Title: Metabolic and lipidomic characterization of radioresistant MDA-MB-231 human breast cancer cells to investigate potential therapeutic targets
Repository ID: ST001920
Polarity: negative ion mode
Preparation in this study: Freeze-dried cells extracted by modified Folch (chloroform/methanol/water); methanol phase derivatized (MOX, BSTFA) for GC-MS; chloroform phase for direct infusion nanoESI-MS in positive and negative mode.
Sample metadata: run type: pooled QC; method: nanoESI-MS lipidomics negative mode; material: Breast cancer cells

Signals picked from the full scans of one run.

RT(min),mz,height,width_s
1.68,563.1,1.9e4,3
1.68,534.9,9.0e3,1
1.68,535.1,1.1e4,7
1.68,563.6,1.4e4,2
1.68,586.0,8.4e3,15
1.70,759.9,8.2e3,9
1.70,534.6,7.8e3,1
1.70,584.7,1.4e4,1
1.70,563.0,1.9e4,8
1.70,786.3,1.4e4,18
1.70,747.6,7.8e3,6
1.71,559.1,8.3e3,9
1.71,584.3,1.0e4,2
1.71,564.3,1.2e4,3
1.72,586.2,9.3e3,7
1.72,789.3,7.9e3,5
1.73,536.6,1.1e4,5
1.73,585.0,1.7e4,6
1.73,787.8,8.2e3,4
1.73,584.6,1.4e4,2
1.73,760.2,1.0e4,11
1.73,558.8,8.6e3,6
1.74,535.2,1.1e4,3
1.74,594.2,1.1e4,5
1.74,564.7,9.9e3,1
1.74,786.3,1.3e4,2
1.75,558.9,7.4e3,13
1.75,587.1,9.1e3,3
1.75,565.8,7.7e3,5
1.75,536.0,8.0e3,21
1.76,565.2,1.3e4,2
1.76,787.7,8.8e3,7
1.76,563.0,1.9e4,11
1.76,786.1,1.4e4,5
1.77,885.6,1.1e4,9
1.77,594.4,9.6e3,2
1.77,887.6,7.5e3,5
1.78,788.3,1.2e4,7
1.78,563.8,1.0e4,1
1.78,561.1,8.4e3,5
1.78,562.7,1.6e4,3
1.78,584.8,1.4e4,14
1.79,565.0,1.3e4,9
1.79,536.5,7.8e3,2
1.80,587.3,7.4e3,2
1.80,594.2,1.2e4,11
1.80,564.2,1.2e4,5
1.80,564.6,8.9e3,4
1.80,786.5,1.2e4,3
1.80,535.2,1.0e4,3
1.80,535.0,9.5e3,8
1.80,584.2,9.2e3,4
1.81,786.3,1.4e4,4
1.81,561.3,8.8e3,3
1.81,565.8,7.9e3,7
1.82,562.6,1.5e4,1
1.82,584.4,1.4e4,5
1.82,586.3,9.8e3,7
1.82,760.3,1.0e4,16
1.83,586.6,7.5e3,1
1.83,536.5,7.5e3,2
1.83,885.6,1.1e4,4
1.83,565.2,1.2e4,2
1.84,564.1,1.3e4,7
1.84,760.6,8.1e3,3
1.85,565.0,1.4e4,10
1.85,585.5,1.0e4,2
1.85,587.1,9.6e3,5
1.85,559.1,7.6e3,5
1.86,562.4,9.7e3,2
1.86,535.1,1.1e4,7
1.86,536.1,8.5e3,10
1.86,585.9,8.1e3,8
1.87,563.8,1.1e4,4
1.87,536.5,1.0e4,4
1.87,566.2,9.5e3,12
1.87,563.2,1.9e4,2
1.87,537.1,1.5e4,5
1.88,585.0,1.5e4,7
1.88,564.6,8.7e3,2
1.88,747.6,9.2e3,9
1.89,535.3,1.1e4,5
1.89,585.1,1.2e4,1
1.89,560.9,8.4e3,5
1.90,885.7,8.2e3,1
1.91,786.0,2.3e4,6
1.91,787.3,1.5e4,3
1.91,808.2,1.4e4,3
1.91,760.2,1.3e4,6
1.91,785.7,2.0e4,3
1.91,564.1,1.5e4,4
1.91,537.0,1.5e4,7
1.91,787.6,9.5e3,3
1.91,807.2,8.9e3,2
1.91,561.4,8.5e3,5
1.91,610.4,8.1e3,4
1.91,758.2,7.7e3,1
1.91,536.3,1.0e4,5
1.91,785.3,9.5e3,5
1.91,886.5,8.0e3,3
1.91,578.2,7.6e3,7
1.92,562.1,8.8e3,9
1.92,788.2,1.3e4,1
1.92,594.1,1.3e4,5
1.92,787.6,1.0e4,5
1.92,585.8,9.2e3,4
1.92,536.7,1.2e4,1
1.92,596.3,7.5e3,5
1.93,616.1,8.1e3,9
1.93,610.2,7.7e3,14
1.93,612.2,7.3e3,5
1.93,562.7,1.8e4,2
1.93,788.7,1.2e4,1
1.93,885.6,1.1e4,3
1.93,616.0,8.4e3,4
1.93,561.1,8.3e3,1
1.94,760.4,1.2e4,4
1.94,561.0,1.1e4,3
1.94,788.5,1.4e4,12
1.94,887.6,8.4e3,4
1.95,565.0,1.4e4,7
1.95,563.1,2.3e4,6
1.95,788.0,1.3e4,6
1.95,535.0,1.2e4,4
1.95,758.3,7.9e3,1
1.95,611.3,7.9e3,3
1.95,562.8,2.0e4,2
1.96,786.0,2.7e4,3
1.96,564.2,1.5e4,5
1.96,785.2,1.4e4,2
1.96,807.9,1.2e4,4
1.96,562.2,1.1e4,5
1.96,808.2,1.1e4,6
1.96,559.0,1.0e4,7
1.96,609.2,9.1e3,5
1.96,759.5,9.0e3,5
1.96,608.7,8.8e3,18
1.96,610.7,8.8e3,3
1.96,809.8,8.5e3,1
1.96,582.9,8.2e3,13
1.96,757.9,7.6e3,3
1.96,760.6,1.1e4,4
1.97,584.5,1.9e4,2
1.97,786.7,1.8e4,5
1.97,807.7,1.5e4,6
1.97,606.7,7.8e3,4
1.97,585.1,2.5e4,7
1.97,786.8,1.5e4,2
1.97,594.2,1.4e4,4
1.97,564.4,1.3e4,3
1.97,565.5,1.2e4,1
1.97,807.4,1.2e4,5
1.97,610.4,1.2e4,8
1.97,583.2,9.1e3,4
1.97,616.1,7.8e3,2
1.98,786.3,2.5e4,6
1.98,584.8,2.0e4,6
1.98,537.2,1.6e4,4
1.98,788.2,1.5e4,3
1.98,587.0,1.4e4,6
1.98,759.9,1.2e4,1
1.98,808.5,1.2e4,2
1.98,537.6,1.1e4,1
1.98,760.5,1.1e4,2
1.98,609.0,1.1e4,10
1.98,561.0,1.1e4,3
1.98,606.9,1.0e4,3
1.98,807.1,9.8e3,2
1.98,808.9,9.0e3,6
1.98,583.0,9.0e3,6
1.98,758.2,8.9e3,3
1.98,557.1,8.3e3,2
1.98,759.2,8.0e3,2
1.98,583.7,7.9e3,9
1.98,809.5,7.7e3,2
1.98,607.9,7.6e3,3
1.98,785.4,1.6e4,3
1.98,586.1,1.2e4,12
1.98,608.6,9.9e3,2
1.98,611.1,8.2e3,5
